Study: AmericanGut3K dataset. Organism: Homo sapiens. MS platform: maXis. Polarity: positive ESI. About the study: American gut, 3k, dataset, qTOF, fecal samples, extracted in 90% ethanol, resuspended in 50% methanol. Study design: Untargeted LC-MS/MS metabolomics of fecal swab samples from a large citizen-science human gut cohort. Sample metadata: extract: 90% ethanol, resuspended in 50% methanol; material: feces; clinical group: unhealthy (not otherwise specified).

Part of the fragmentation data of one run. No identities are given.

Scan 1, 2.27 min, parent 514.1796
97.0278 10
136.0748 8
138.0602 8
155.0825 12
166.0868 8
193.0929 8
203.0591 8
203.0976 11
207.0532 8
225.1643 9
257.0306 8
263.1475 8
283.1044 8
298.1254 13
310.0814 9
312.1974 16
313.1971 9
319.1346 13
323.0881 15
349.1790 9
380.2305 9
384.2089 10
391.1980 11
399.1216 12
407.1424 8
427.2118 9
443.2200 12
455.8619 10
459.1449 10
470.1607 9
493.1645 9
511.1778 13
511.2356 18
512.2518 9
512.6005 9
514.1758 100

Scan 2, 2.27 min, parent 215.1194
84.0800 15
86.1012 5
88.0842 5
95.0868 8
122.0601 7
153.0901 8
168.0859 10
173.0655 6
174.0835 8
174.9451 5
188.1044 8
197.0744 5
197.1272 11
215.1189 100

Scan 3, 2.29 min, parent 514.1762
117.0714 7
133.1036 8
137.0099 9
139.0432 8
163.0459 8
179.0622 8
199.0528 9
201.0664 12
202.0886 8
204.1081 7
217.0647 12
219.0861 9
230.0780 7
230.1162 7
257.0380 10
264.1330 7
267.2861 8
298.1189 10
312.1900 21
334.1057 8
349.0483 8
354.1047 9
359.9888 8
371.1227 15
396.1658 8
399.1193 25
407.1325 9
413.2050 7
436.0962 8
453.1623 10
469.1524 11
494.2434 7
497.1727 11
511.2285 29
511.2785 8
514.1779 100

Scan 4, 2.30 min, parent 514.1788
139.1092 8
144.0699 10
152.0723 9
154.0351 9
167.0834 12
173.0751 13
177.0596 10
201.0649 9
203.0705 10
205.0914 9
217.0963 9
219.1086 13
237.0725 10
244.9959 9
251.0909 8
274.0662 10
296.0977 9
298.1262 15
312.2021 9
354.0898 13
371.1196 27
399.1080 11
417.1427 13
439.6662 14
447.7198 9
469.1628 14
473.2253 10
476.0404 12
476.0948 9
489.0880 10
496.1619 12
511.1334 14
511.2358 27
511.2699 12
512.2535 12
514.1794 100

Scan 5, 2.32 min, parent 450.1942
81.0337 4
164.9262 5
179.9745 4
191.1067 7
219.0889 4
223.0440 4
227.9233 4
229.0111 4
237.1200 4
258.0685 4
262.9860 4
270.1000 6
271.1414 6
277.1144 5
288.1064 4
305.1488 9
313.1350 7
314.0637 6
342.7016 7
345.1446 4
361.8608 4
363.1617 45
367.0737 5
367.2140 7
371.2236 11
380.1252 6
388.0280 5
388.1879 10
393.2336 5
406.1956 8
422.1687 4
433.1757 4
448.1795 5
448.2236 4
448.2457 5
450.1973 100

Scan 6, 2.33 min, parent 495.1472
84.0780 2
138.0688 3
144.1018 2
150.9978 2
154.0480 3
185.0902 4
211.0793 2
254.0334 2
265.0971 3
280.0741 2
296.1211 4
307.3810 3
312.1922 3
324.2279 2
329.0543 2
341.9687 4
360.1041 3
375.1972 15
376.1985 6
377.1440 3
380.1731 2
380.1987 2
388.1866 2
404.1896 2
413.1659 2
415.2295 2
416.1791 3
432.1357 3
437.2560 3
443.6757 3
461.7421 2
492.1893 3
492.3001 3
493.1622 4
493.2650 2
495.1480 100

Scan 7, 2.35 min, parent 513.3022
84.0819 7
85.0837 8
125.0575 7
128.0699 6
129.1057 15
152.1053 7
157.0604 8
168.1024 7
171.0542 8
201.0642 19
204.1256 7
213.0947 7
213.1254 17
216.0894 8
219.0754 6
230.0302 11
273.1877 11
281.0316 6
294.8963 7
296.1035 9
297.1174 8
319.1802 8
371.1195 12
372.1250 14
373.1147 9
380.8952 7
399.1281 14
424.9337 7
444.1223 8
475.5252 10
493.2030 8
495.3158 7
511.1580 7
511.2057 10
511.2439 12
513.3017 100

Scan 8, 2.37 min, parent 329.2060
89.0595 96
90.0623 5
133.0855 100
134.0885 10
177.1116 38
178.1150 6
221.1383 8
239.1495 7
283.1750 7
327.2005 98
329.2045 4

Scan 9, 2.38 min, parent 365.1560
305.1559 11
306.1601 4
363.1613 100
365.1566 53

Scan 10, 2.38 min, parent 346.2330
89.0594 47
90.0631 3
133.0852 43
134.0889 5
177.1115 17
183.0785 6
221.1367 4
239.1478 4
283.1731 4
327.2008 100
328.2036 30
329.2067 5
344.2273 6

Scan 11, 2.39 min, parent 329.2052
89.0594 99
90.0624 7
133.0855 100
134.0885 9
177.1115 39
178.1149 5
221.1382 7
239.1485 7
283.1736 8
327.2012 86
329.2050 4

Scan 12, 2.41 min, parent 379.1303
89.0572 2
145.0128 3
149.8288 2
163.0304 4
174.0222 2
189.0436 8
195.0537 3
203.0289 5
203.0914 3
205.0195 5
207.0527 4
209.0886 2
213.0827 2
215.1557 3
233.0722 15
245.1146 2
247.0845 6
248.0847 3
249.0421 3
251.0796 5
252.0749 2
259.1773 3
277.0953 11
291.1155 3
306.1080 2
307.1679 2
319.1386 10
320.1396 3
321.1194 18
337.0974 2
359.1632 2
373.0168 2
377.1405 69
379.1292 100

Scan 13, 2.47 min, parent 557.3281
155.0816 9
159.0953 11
178.8957 7
210.7824 7
213.0506 7
213.1062 6
226.1641 7
230.1083 8
253.1502 7
264.1356 8
270.9677 7
282.8182 9
286.0457 7
290.0994 10
315.1538 8
323.0822 12
333.0916 10
357.0991 9
367.1210 6
377.1439 6
381.9496 7
415.2670 10
421.1402 6
425.1393 9
437.2232 8
473.1395 8
474.2332 9
499.1786 8
539.2636 10
539.9961 7
543.1751 7
552.2456 14
555.1169 6
555.1452 12
555.2885 10
557.3272 100

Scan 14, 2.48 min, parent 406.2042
86.0958 8
128.0658 5
130.0850 6
171.0849 8
171.1132 5
177.0596 7
189.0558 7
193.0612 6
202.0559 9
205.1737 8
210.1492 6
215.0816 12
226.1066 6
258.1052 6
264.1504 5
271.1294 5
290.1566 8
295.0530 6
296.1174 7
297.2147 6
306.0499 6
312.2730 9
320.1157 5
339.2274 5
343.1687 6
359.1722 8
364.1724 6
368.1375 6
380.8031 11
384.0174 7
389.1774 5
392.2055 5
404.1426 12
404.1936 6
404.2881 10
406.2037 100

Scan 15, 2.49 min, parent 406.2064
84.0823 17
86.0949 14
125.0802 12
136.0742 10
144.1738 20
147.0454 12
151.0060 11
160.1108 14
175.0828 17
178.1354 13
182.0779 15
191.1330 10
195.0862 20
196.0961 32
200.0381 11
209.1532 12
214.0229 12
220.9149 13
231.0752 21
236.0290 11
239.0526 13
256.1600 12
279.0821 13
295.0896 14
297.1770 14
302.1189 21
304.1324 10
305.2054 15
312.1393 15
314.0423 10
324.2116 16
348.1686 11
358.2082 11
370.0768 11
386.2386 17
406.2052 100

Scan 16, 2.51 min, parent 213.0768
89.0571 10
100.9663 6
101.9422 6
116.9666 3
130.9403 5
132.9598 8
136.9541 10
137.9618 6
147.0405 31
148.0393 7
157.0270 6
160.0451 6
160.0862 6
160.9941 13
169.0374 5
178.9987 11
182.0605 12
183.0588 6
191.0663 12
195.1278 9
202.9875 7
205.0099 7
213.0750 100

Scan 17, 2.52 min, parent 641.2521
89.0593 19
133.0854 23
156.0104 12
177.1121 12
271.0309 15
371.2271 100
372.2303 18
373.2332 3

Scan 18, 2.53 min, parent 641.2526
89.0596 19
133.0856 25
156.0115 11
177.1116 10
271.0316 16
371.2273 100
372.2316 18

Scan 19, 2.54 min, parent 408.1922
349.1827 52
350.1856 9
408.1916 100

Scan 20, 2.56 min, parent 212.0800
107.0071 8
113.9932 3
132.0336 5
134.9493 4
138.0322 4
139.0498 11
141.0673 3
142.9986 3
159.0432 4
161.0618 8
174.0756 8
177.0656 5
182.0591 5
183.0786 40
195.1024 4
201.8663 4
207.0615 3
212.0801 100

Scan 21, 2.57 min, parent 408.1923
349.1827 67
350.1873 8
408.1919 100

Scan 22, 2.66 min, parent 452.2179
393.2085 46
394.2138 7
452.2182 100

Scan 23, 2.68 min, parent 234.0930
110.0745 5
116.9627 5
117.0682 8
138.0298 8
139.0513 24
139.1265 10
145.0189 7
146.0392 12
149.0590 28
153.0692 7
159.9787 7
160.0542 8
161.0620 56
162.0628 9
163.0261 5
168.0510 10
174.9429 6
181.0610 11
182.0590 9
183.0765 41
193.8864 13
196.0877 8
200.1195 6
201.8684 7
201.9273 9
203.1350 9
204.0801 9
204.2220 9
205.0868 11
206.0838 6
207.0486 7
217.1413 8
221.1259 7
224.1192 10
226.1511 5
234.0933 100

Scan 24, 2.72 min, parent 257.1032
81.9451 7
116.9689 5
119.0226 6
125.0156 4
128.9544 5
134.9722 11
138.0325 19
140.0279 5
142.9802 5
147.0384 50
148.0080 5
160.0461 21
160.9958 14
161.1083 5
162.0462 6
173.0731 5
176.9852 7
178.9980 8
182.0591 16
202.1261 4
202.9970 5
204.0688 11
205.0141 20
205.0814 5
206.9322 6
213.0764 4
219.0244 7
225.1352 5
226.0880 7
231.0237 7
234.0968 8
235.0915 8
247.0302 6
249.0399 20
257.1037 100

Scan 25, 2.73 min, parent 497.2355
437.2375 10
438.2381 5
495.2411 100
497.2368 85

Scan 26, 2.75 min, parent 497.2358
437.2359 12
438.2399 3
495.2407 100
497.2367 20

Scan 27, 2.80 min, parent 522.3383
87.0439 4
89.0595 52
133.0852 54
134.0894 3
177.1117 24
221.1382 7
265.1642 4
271.1298 6
309.1906 3
459.2805 4
503.3059 100
504.3095 23
505.3120 5
520.3326 94
522.3374 5

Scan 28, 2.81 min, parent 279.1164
86.0951 29
120.0802 100
121.0835 16
132.1002 4
137.9867 3
138.0324 19
144.0818 3
147.0370 41
160.0440 24
160.9878 10
162.9976 5
166.0869 12
179.0002 11
182.0567 22
186.0854 4
187.0059 5
204.0722 35
205.0141 14
216.1170 3
222.0189 3
226.0847 5
235.0844 4
247.0990 3
275.0601 4
277.0678 4
279.1150 64

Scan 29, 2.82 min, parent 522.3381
87.0437 4
89.0594 46
133.0853 50
134.0886 3
177.1115 22
221.1378 8
265.1635 5
271.1299 9
309.1889 3
503.3063 100
504.3096 21
505.3101 5
520.3322 91
522.3366 5

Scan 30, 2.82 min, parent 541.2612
481.2632 8
539.2667 66
541.2621 100

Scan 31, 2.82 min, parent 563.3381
89.0600 26
133.0850 36
177.1118 13
221.1346 3
459.2769 4
503.3042 100
504.3111 24
505.3081 5

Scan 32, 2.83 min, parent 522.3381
87.0439 3
89.0596 51
133.0855 49
134.0885 3
177.1111 24
221.1379 8
265.1641 4
271.1302 4
309.1893 3
503.3061 100
504.3096 23
505.3115 5
520.3330 91
522.3383 5

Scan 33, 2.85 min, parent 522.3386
89.0596 49
133.0854 48
177.1110 20
221.1372 7
265.1640 5
309.1884 3
459.2803 4
503.3055 100
504.3097 24
505.3110 5
520.3325 93
522.3347 5

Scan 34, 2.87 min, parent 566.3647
89.0594 37
133.0854 39
177.1116 16
221.1380 4
265.1641 3
547.3326 66
548.3355 17
549.3394 4
564.3589 100
566.3655 5

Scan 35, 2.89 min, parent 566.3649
87.0438 4
89.0595 41
133.0853 40
177.1114 16
221.1380 4
293.1433 4
547.3326 64
548.3353 16
549.3374 4
564.3585 100
566.3636 5

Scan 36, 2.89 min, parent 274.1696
80.0536 12
89.0592 100
90.0627 6
102.0665 11
111.0387 4
124.0812 34
133.0853 74
136.9867 4
146.0954 3
155.0981 17
164.1025 3
177.1145 36
178.1141 4
195.1104 3
199.1221 9
221.1307 4

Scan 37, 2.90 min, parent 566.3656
87.0436 4
89.0596 36
133.0853 36
177.1118 15
221.1379 5
293.1426 6
547.3323 67
548.3357 17
549.3386 4
564.3589 100
566.3639 6

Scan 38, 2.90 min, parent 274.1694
80.0545 35
86.0946 6
87.0444 3
88.9771 4
89.0595 96
90.0631 6
102.0674 22
103.0698 4
105.8487 4
117.0924 5
124.0794 24
128.1052 6
133.0853 100
134.0882 13
146.0896 12
151.0965 3
155.0979 6
164.1010 9
177.1128 20
179.1053 3
190.1192 3
195.0871 3
199.1270 4
221.1280 3

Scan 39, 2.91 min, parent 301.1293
89.0410 9
89.0594 12
115.0089 12
116.9635 18
119.0305 7
121.0317 8
125.0255 12
132.9573 8
138.0323 52
146.0492 7
147.0368 24
148.0372 8
151.0668 6
152.0555 9
158.9731 7
159.9783 7
160.0450 35
160.9881 21
161.0491 8
168.0543 8
178.9978 8
182.0602 43
203.0720 10
204.0718 41
205.0151 43
205.0860 15
222.0126 17
223.0232 7
226.0817 15
249.0423 29
249.1365 9
257.1031 13
274.0682 9
292.0624 7
293.0703 14
301.1284 100

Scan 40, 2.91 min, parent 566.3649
89.0594 25
133.0854 30
177.1115 14
221.1382 5
265.1635 3
547.3321 66
548.3353 17
549.3372 4
564.3590 100
566.3641 6
